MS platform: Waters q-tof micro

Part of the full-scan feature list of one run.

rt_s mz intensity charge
251 844.611 1.6e3 -
251 686.565 1.5e3 -
252 793.594 2.1e3 -
252 768.554 1.8e3 -
252 702.524 1.6e3 -
252 492.478 4.4e3 -
252 884.618 2.6e3 -
252 786.581 3.9e3 -
252 805.555 3.5e3 -
252 714.514 2.4e3 -
252 792.599 4.9e3 -
252 748.530 7.3e3 -
252 846.591 2.4e3 -
252 493.481 1.8e3 -
253 737.560 3.0e3 -
253 716.557 7.0e3 -
253 733.845 7.0e3 1
253 734.211 6.2e3 -
253 733.619 4.8e3 -
253 733.352 4.6e3 -
253 734.150 1.8e3 -
253 733.283 1.5e3 -
254 732.176 1.8e3 -
254 798.600 1.7e3 -
254 830.568 7.4e3 1
254 751.532 2.8e3 -
254 678.545 9.4e3 1
254 856.579 2.1e3 -
254 765.537 2.0e3 -
254 731.525 1.5e3 -
254 714.507 2.2e3 -
254 580.536 2.0e3 -
254 778.553 1.9e3 -
255 731.593 3.9e3 -
255 741.527 2.9e3 -
255 752.526 2.8e3 -
255 758.331 1.5e3 -
255 759.229 8.1e3 -
255 742.573 6.8e3 -
255 552.509 3.8e3 1
255 760.389 3.2e3 -
255 771.582 2.7e3 -
255 759.489 1.6e3 3
255 758.222 1.5e3 -
255 630.553 5.9e3 -
255 771.557 4.0e3 -
255 770.507 3.3e3 -
255 536.505 5.9e3 1
255 768.584 3.5e3 -
255 822.585 1.7e3 -
255 758.131 1.3e3 -
255 551.504 1.0e4 -
255 793.581 6.2e3 1
255 890.581 3.2e3 1
255 743.580 3.1e3 -
255 759.379 2.1e3 2
255 907.604 1.5e3 -
256 767.555 1.1e4 1
256 771.511 6.1e3 1
256 806.596 2.7e3 -
256 752.541 1.9e3 -
256 717.562 3.6e3 -
256 339.289 1.5e3 -
256 1147.823 1.4e3 -
256 807.613 1.4e3 -
256 771.518 7.1e3 1
256 796.520 5.6e3 1
256 757.556 4.4e3 -
256 1134.336 1.7e3 -
256 631.554 1.4e3 -
256 813.553 3.3e3 -
256 858.603 2.7e3 -
256 806.557 2.4e3 -
256 848.535 1.7e3 1
256 765.526 1.7e3 -
256 776.562 1.5e3 -
257 733.617 4.5e3 -
257 798.530 1.9e3 1
257 730.587 1.0e4 -
257 770.509 7.6e3 -
257 775.546 2.6e3 -
257 774.542 2.6e3 -
257 856.585 2.2e3 1
257 726.553 2.2e3 -
257 885.544 2.2e3 1
257 732.412 2.0e3 -
257 1133.304 1.7e3 2
257 823.535 1.5e3 -
257 794.600 1.5e3 -
257 605.540 4.2e3 -
257 661.528 3.1e3 1
257 798.587 2.6e3 -
257 901.601 1.6e3 -
257 832.590 1.5e3 -
257 731.578 4.3e3 -
257 641.549 1.8e3 -
257 882.602 1.7e3 -
257 1120.310 1.4e3 2
257 812.547 6.5e3 -
257 714.539 5.6e3 1
257 732.464 3.1e3 -
257 718.543 2.9e3 1
257 1146.322 2.5e3 2
257 774.558 1.5e3 -
258 846.601 1.1e4 1
258 732.614 5.9e3 -
258 750.555 2.9e3 -
258 639.568 2.1e3 -
258 772.566 1.7e3 -
258 899.603 1.6e3 1
258 884.616 6.8e3 1
258 817.559 5.3e3 -
258 1133.322 1.6e3 -
258 812.541 5.7e3 1
258 724.525 4.3e3 1
258 733.056 3.9e3 -
258 733.202 3.1e3 -
258 640.579 2.5e3 -
258 1159.335 1.6e3 2
258 1147.327 2.0e3 -
258 613.550 1.5e3 1
259 640.584 3.0e3 -
259 342.245 2.8e3 -
259 733.483 1.9e3 -
259 733.355 1.6e3 -
259 598.487 9.0e3 -
259 615.534 5.5e3 1
259 737.527 3.3e3 -
259 737.565 2.9e3 -
259 616.535 2.4e3 -
259 875.557 1.6e3 -
259 757.544 1.6e3 -
259 710.511 1.0e4 1
259 759.082 8.5e3 -
259 759.229 5.6e3 -
259 664.490 5.6e3 1
259 760.389 2.3e3 -
259 759.873 1.8e3 -
259 784.883 1.4e3 -
259 732.417 1.4e3 -
259 360.257 1.4e3 -
259 736.517 4.0e3 -
259 864.561 2.1e3 -
260 771.577 8.4e3 1
260 624.502 1.6e3 -
260 764.521 2.2e3 -
260 763.584 1.6e3 -
261 736.578 9.1e3 1
261 743.532 6.8e3 -
261 842.569 3.6e3 -
261 817.593 1.9e3 -
261 743.570 6.7e3 -
261 785.035 3.6e3 -
261 641.546 1.4e3 -
261 798.518 1.4e3 -
261 762.591 6.1e3 -
261 651.535 5.3e3 1
261 816.574 4.0e3 -
261 641.554 1.8e3 -
261 778.555 3.3e3 1
261 779.535 1.8e3 -
262 814.556 8.0e3 1
262 788.599 6.0e3 -
262 804.487 1.7e3 -
262 785.508 1.5e3 -
262 743.581 6.0e3 -
262 840.569 4.5e3 1
262 748.580 4.0e3 -
262 784.839 2.9e3 1
262 518.486 1.6e3 -
262 712.488 3.4e3 1
262 778.527 2.9e3 -
262 821.618 3.2e3 -
262 578.512 1.7e3 -
262 864.575 1.5e3 -
262 816.546 1.5e3 -
262 842.587 1.5e3 -
262 823.530 1.5e3 -
262 736.605 1.4e3 -
263 804.556 1.6e3 -
263 837.550 4.8e3 -
263 830.564 5.5e3 1
263 739.512 3.6e3 -
263 913.577 3.6e3 1
263 764.532 2.6e3 -
263 842.626 1.4e3 -
263 653.548 7.2e3 1
263 731.582 4.8e3 -
263 816.630 1.5e3 -
263 914.570 1.5e3 -
263 930.609 2.8e3 1
263 719.586 2.3e3 -
264 769.614 2.1e3 -
264 791.538 1.4e3 -
264 738.501 5.2e3 -
264 518.492 5.0e3 1
264 736.527 4.1e3 -
264 756.590 3.3e3 -
264 745.550 1.6e3 -
264 915.586 1.4e3 1
